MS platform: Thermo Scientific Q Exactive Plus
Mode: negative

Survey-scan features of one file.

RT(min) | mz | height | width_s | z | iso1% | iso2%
1.26 | 549.1680 | 1.1e5 | 3 | - | - | -
1.26 | 355.0889 | 1.1e5 | 3 | - | - | -
1.26 | 172.0254 | 1.1e5 | 3 | - | - | -
1.26 | 100.0404 | 1.1e5 | 9 | - | - | -
1.26 | 190.0183 | 1.1e5 | 8 | - | - | -
1.26 | 283.1039 | 1.0e5 | 3 | - | - | -
1.26 | 281.0882 | 9.6e4 | 3 | - | - | -
1.26 | 126.0197 | 8.2e4 | 7 | - | - | -
1.26 | 309.0832 | 8.2e4 | 3 | - | - | -
1.26 | 357.1419 | 8.1e4 | 4 | - | - | -
1.26 | 279.0723 | 8.1e4 | 3 | - | - | -
1.27 | 333.1307 | 9.3e5 | 3 | - | - | -
1.27 | 103.0401 | 9.2e5 | 11 | - | - | -
1.27 | 173.0093 | 8.7e5 | 3 | - | - | -
1.27 | 187.0615 | 8.4e5 | 3 | - | - | -
1.27 | 119.0350 | 8.1e5 | 3 | - | - | -
1.27 | 87.0086 | 7.9e5 | 3 | - | - | -
1.27 | 85.0295 | 6.8e5 | 3 | - | - | -
1.27 | 275.0888 | 6.7e5 | 3 | 1 | 10 | -
1.27 | 159.0300 | 6.5e5 | 3 | - | - | -
1.27 | 185.0933 | 6.4e5 | 3 | - | - | -
1.27 | 261.0730 | 6.4e5 | 7 | 1 | 13 | 14
1.27 | 175.0250 | 6.2e5 | 3 | - | - | -
1.27 | 160.0439 | 6.1e5 | 3 | - | - | -
1.27 | 248.0237 | 6.1e5 | 3 | - | - | -
1.27 | 213.0883 | 6.0e5 | 3 | - | - | -
1.27 | 265.0567 | 6.0e5 | 7 | - | - | -
1.27 | 187.0727 | 5.7e5 | 3 | - | - | -
1.27 | 114.0560 | 5.6e5 | 3 | - | - | -
1.27 | 354.1057 | 5.6e5 | 3 | - | - | -
1.27 | 200.0566 | 5.6e5 | 3 | - | - | -
1.27 | 116.0717 | 5.6e5 | 4 | - | - | -
1.27 | 372.1052 | 5.4e5 | 4 | - | - | -
1.27 | 204.0515 | 5.3e5 | 3 | - | - | -
1.27 | 301.1044 | 5.2e5 | 3 | - | - | -
1.27 | 251.0775 | 5.1e5 | 3 | - | - | -
1.27 | 185.0457 | 5.1e5 | 3 | - | - | -
1.27 | 206.0495 | 4.6e5 | 3 | - | - | -
1.27 | 187.1090 | 4.4e5 | 10 | - | - | -
1.27 | 446.1418 | 4.3e5 | 3 | - | - | -
1.27 | 152.0233 | 4.2e5 | 3 | - | - | -
1.27 | 234.0621 | 4.2e5 | 3 | - | - | -
1.27 | 94.0299 | 4.0e5 | 3 | - | - | -
1.27 | 233.0669 | 3.8e5 | 3 | - | - | -
1.27 | 116.0353 | 3.7e5 | 3 | - | - | -
1.27 | 256.0943 | 3.7e5 | 3 | - | - | -
1.27 | 405.1518 | 3.7e5 | 3 | - | - | -
1.27 | 242.0785 | 3.6e5 | 3 | - | - | -
1.27 | 217.0355 | 3.6e5 | 5 | - | - | -
1.27 | 231.0625 | 3.6e5 | 3 | - | - | -
1.27 | 323.0988 | 3.5e5 | 3 | - | - | -
1.27 | 391.0998 | 3.5e5 | 3 | - | - | -
1.27 | 207.0513 | 3.5e5 | 3 | - | - | -
1.27 | 288.0365 | 3.4e5 | 3 | - | - | -
1.27 | 238.0725 | 3.2e5 | 3 | - | - | -
1.27 | 218.0672 | 3.2e5 | 3 | - | - | -
1.27 | 326.0996 | 3.2e5 | 3 | - | - | -
1.27 | 252.0628 | 3.1e5 | 3 | - | - | -
1.27 | 192.0331 | 3.1e5 | 3 | - | - | -
1.27 | 260.0777 | 3.1e5 | 4 | - | - | -
1.27 | 442.1569 | 3.0e5 | 3 | - | - | -
1.27 | 175.0726 | 2.9e5 | 3 | - | - | -
1.27 | 248.0778 | 2.8e5 | 6 | - | - | -
1.27 | 591.1783 | 2.8e5 | 3 | - | - | -
1.27 | 275.1253 | 2.7e5 | 3 | - | - | -
1.27 | 257.0782 | 2.7e5 | 3 | - | - | -
1.27 | 227.0677 | 2.6e5 | 3 | - | - | -
1.27 | 359.1572 | 2.5e5 | 3 | - | - | -
1.27 | 221.0669 | 2.5e5 | 3 | - | - | -
1.27 | 314.9931 | 2.5e5 | 3 | - | - | -
1.27 | 188.0931 | 2.4e5 | 4 | - | - | -
1.27 | 329.1105 | 2.4e5 | 3 | - | - | -
1.27 | 203.0199 | 2.3e5 | 3 | - | - | -
1.27 | 452.1414 | 2.3e5 | 4 | - | - | -
1.27 | 377.1204 | 2.2e5 | 3 | - | - | -
1.27 | 336.0941 | 2.2e5 | 3 | - | - | -
1.27 | 277.0931 | 2.2e5 | 3 | - | - | -
1.27 | 173.0933 | 2.1e5 | 3 | - | - | -
1.27 | 314.1360 | 2.1e5 | 3 | - | - | -
1.27 | 330.1307 | 2.1e5 | 3 | - | - | -
1.27 | 235.0461 | 2.1e5 | 3 | - | - | -
1.27 | 102.0561 | 2.1e5 | 3 | - | - | -
1.27 | 204.0337 | 2.1e5 | 3 | - | - | -
1.27 | 303.1200 | 2.0e5 | 3 | - | - | -
1.27 | 181.0177 | 2.0e5 | 3 | - | - | -
1.27 | 232.0463 | 2.0e5 | 3 | - | - | -
1.27 | 264.1091 | 2.0e5 | 3 | - | - | -
1.27 | 280.0862 | 1.9e5 | 3 | - | - | -
1.27 | 305.0883 | 1.9e5 | 4 | - | - | -
1.27 | 197.0570 | 1.8e5 | 3 | - | - | -
1.27 | 339.0938 | 1.8e5 | 3 | - | - | -
1.27 | 273.0731 | 1.8e5 | 3 | - | - | -
1.27 | 362.1205 | 1.8e5 | 3 | - | - | -
1.27 | 164.0579 | 1.8e5 | 3 | - | - | -
1.27 | 300.0842 | 1.8e5 | 3 | - | - | -
1.27 | 430.1581 | 1.8e5 | 3 | - | - | -
1.27 | 190.0722 | 1.7e5 | 3 | - | - | -
1.27 | 358.1624 | 1.7e5 | 3 | - | - | -
1.27 | 306.0836 | 1.7e5 | 3 | - | - | -
1.27 | 236.0603 | 1.7e5 | 3 | - | - | -
1.27 | 456.1736 | 1.7e5 | 3 | - | - | -
1.27 | 332.1102 | 1.7e5 | 3 | - | - | -
1.27 | 304.0679 | 1.7e5 | 3 | - | - | -
1.27 | 311.0990 | 1.7e5 | 3 | - | - | -
1.27 | 247.0938 | 1.7e5 | 3 | - | - | -
1.27 | 401.1310 | 1.6e5 | 3 | - | - | -
1.27 | 262.0934 | 1.6e5 | 3 | - | - | -
1.27 | 373.1362 | 1.6e5 | 3 | - | - | -
1.27 | 364.1254 | 1.6e5 | 4 | - | - | -
1.27 | 249.0619 | 1.6e5 | 3 | - | - | -
1.27 | 250.0934 | 1.5e5 | 3 | - | - | -
1.27 | 88.0404 | 1.5e5 | 3 | - | - | -
1.27 | 331.1151 | 1.5e5 | 2 | - | - | -
1.27 | 171.0414 | 1.5e5 | 7 | - | - | -
1.27 | 280.1040 | 1.5e5 | 3 | - | - | -
1.27 | 274.0935 | 1.5e5 | 7 | - | - | -
1.27 | 156.0303 | 1.5e5 | 3 | - | - | -
1.27 | 313.1410 | 1.5e5 | 3 | - | - | -
1.27 | 445.1570 | 1.5e5 | 3 | - | - | -
1.27 | 201.0407 | 1.4e5 | 3 | - | - | -
1.27 | 211.0725 | 1.4e5 | 4 | - | - | -
1.27 | 347.1102 | 1.4e5 | 3 | - | - | -
1.27 | 257.0670 | 1.4e5 | 3 | - | - | -
1.27 | 322.0969 | 1.4e5 | 3 | - | - | -
1.27 | 286.1047 | 1.4e5 | 6 | - | - | -
1.27 | 206.9970 | 1.4e5 | 3 | - | - | -
1.27 | 470.1517 | 1.4e5 | 4 | - | - | -
1.27 | 316.1154 | 1.3e5 | 4 | - | - | -
1.27 | 171.0301 | 1.3e5 | 3 | - | - | -
1.27 | 285.1203 | 1.3e5 | 3 | - | - | -
1.27 | 285.0843 | 1.3e5 | 3 | - | - | -
1.27 | 112.0403 | 1.3e5 | 10 | - | - | -
1.27 | 273.1096 | 1.3e5 | 3 | - | - | -
1.27 | 267.0727 | 1.2e5 | 3 | - | - | -
1.27 | 357.1052 | 1.2e5 | 3 | - | - | -
1.27 | 300.1203 | 1.2e5 | 4 | - | - | -
1.27 | 132.0667 | 1.2e5 | 3 | - | - | -
1.27 | 203.0565 | 1.2e5 | 3 | - | - | -
1.27 | 318.0946 | 1.1e5 | 3 | - | - | -
1.27 | 363.1049 | 1.1e5 | 3 | - | - | -
1.27 | 419.1305 | 1.1e5 | 3 | - | - | -
1.27 | 198.0411 | 1.1e5 | 4 | - | - | -
1.27 | 414.1636 | 1.1e5 | 3 | - | - | -
1.27 | 377.1568 | 1.1e5 | 3 | - | - | -
1.27 | 234.0985 | 1.0e5 | 3 | - | - | -
1.27 | 343.1257 | 1.0e5 | 3 | - | - | -
1.27 | 259.0937 | 1.0e5 | 4 | - | - | -
1.27 | 235.0826 | 1.0e5 | 3 | - | - | -
1.27 | 244.0944 | 1.0e5 | 5 | - | - | -
1.27 | 239.0675 | 9.9e4 | 8 | - | - | -
1.27 | 418.1470 | 9.7e4 | 3 | - | - | -
1.27 | 405.1153 | 9.6e4 | 4 | - | - | -
1.27 | 259.0574 | 9.5e4 | 7 | - | - | -
1.27 | 344.1103 | 9.5e4 | 4 | - | - | -
1.27 | 301.1153 | 9.3e4 | 7 | - | - | -
1.27 | 201.1248 | 9.3e4 | 4 | - | - | -
1.27 | 231.0511 | 9.2e4 | 4 | - | - | -
1.27 | 267.1465 | 9.0e4 | 7 | - | - | -
1.27 | 242.0676 | 8.9e4 | 3 | - | - | -
1.27 | 253.0932 | 8.8e4 | 4 | - | - | -
1.27 | 473.1521 | 8.5e4 | 4 | - | - | -
1.27 | 246.0986 | 8.4e4 | 4 | - | - | -
1.27 | 278.0884 | 8.3e4 | 4 | - | - | -
1.27 | 257.1145 | 8.3e4 | 3 | - | - | -
1.27 | 213.0520 | 8.1e4 | 5 | - | - | -
1.27 | 265.0932 | 7.8e4 | 4 | - | - | -
1.27 | 337.0780 | 7.7e4 | 3 | - | - | -
1.27 | 176.0023 | 7.7e4 | 7 | - | - | -
1.27 | 353.1097 | 7.6e4 | 4 | - | - | -
1.29 | 705.2462 | 2.4e5 | 3 | - | - | -
1.29 | 373.2095 | 2.3e5 | 4 | - | - | -
1.29 | 273.1458 | 2.3e5 | 7 | - | - | -
1.29 | 201.0520 | 1.8e5 | 5 | - | - | -
1.29 | 351.0937 | 1.4e5 | 10 | - | - | -
1.29 | 182.0460 | 9.1e4 | 4 | - | - | -
1.30 | 360.1415 | 1.5e5 | 5 | - | - | -
1.30 | 180.0304 | 9.4e4 | 3 | - | - | -
1.31 | 222.9920 | 5.2e5 | 5 | - | - | -
1.31 | 144.0667 | 2.8e5 | 5 | - | - | -
1.31 | 170.0461 | 2.6e5 | 7 | - | - | -
1.31 | 186.0774 | 2.0e5 | 6 | - | - | -
1.31 | 173.0820 | 1.8e5 | 5 | - | - | -
1.31 | 195.0334 | 1.6e5 | 4 | - | - | -
1.31 | 258.1461 | 1.3e5 | 4 | - | - | -
1.31 | 212.0566 | 8.3e4 | 7 | - | - | -
1.33 | 245.0781 | 8.2e5 | 5 | 1 | 10 | -
1.33 | 246.0621 | 6.6e5 | 6 | 1 | 9 | -
1.33 | 310.0968 | 3.2e5 | 7 | - | - | -
1.33 | 301.0679 | 1.8e5 | 5 | - | - | -
1.33 | 320.0626 | 1.3e5 | 4 | - | - | -
1.33 | 154.0511 | 9.8e4 | 8 | - | - | -
1.34 | 223.0726 | 2.3e5 | 4 | - | - | -
1.34 | 306.0582 | 1.7e5 | 7 | - | - | -
1.34 | 179.0214 | 1.2e5 | 4 | - | - | -
1.34 | 264.0281 | 9.0e4 | 5 | - | - | -
1.34 | 342.1196 | 8.9e4 | 8 | - | - | -
1.35 | 164.0718 | 6.4e5 | 10 | - | - | -
1.35 | 361.1408 | 5.6e5 | 3 | - | - | -
1.35 | 231.1352 | 3.9e5 | 4 | 1 | 9 | -
1.35 | 383.1225 | 3.4e5 | 3 | - | - | -
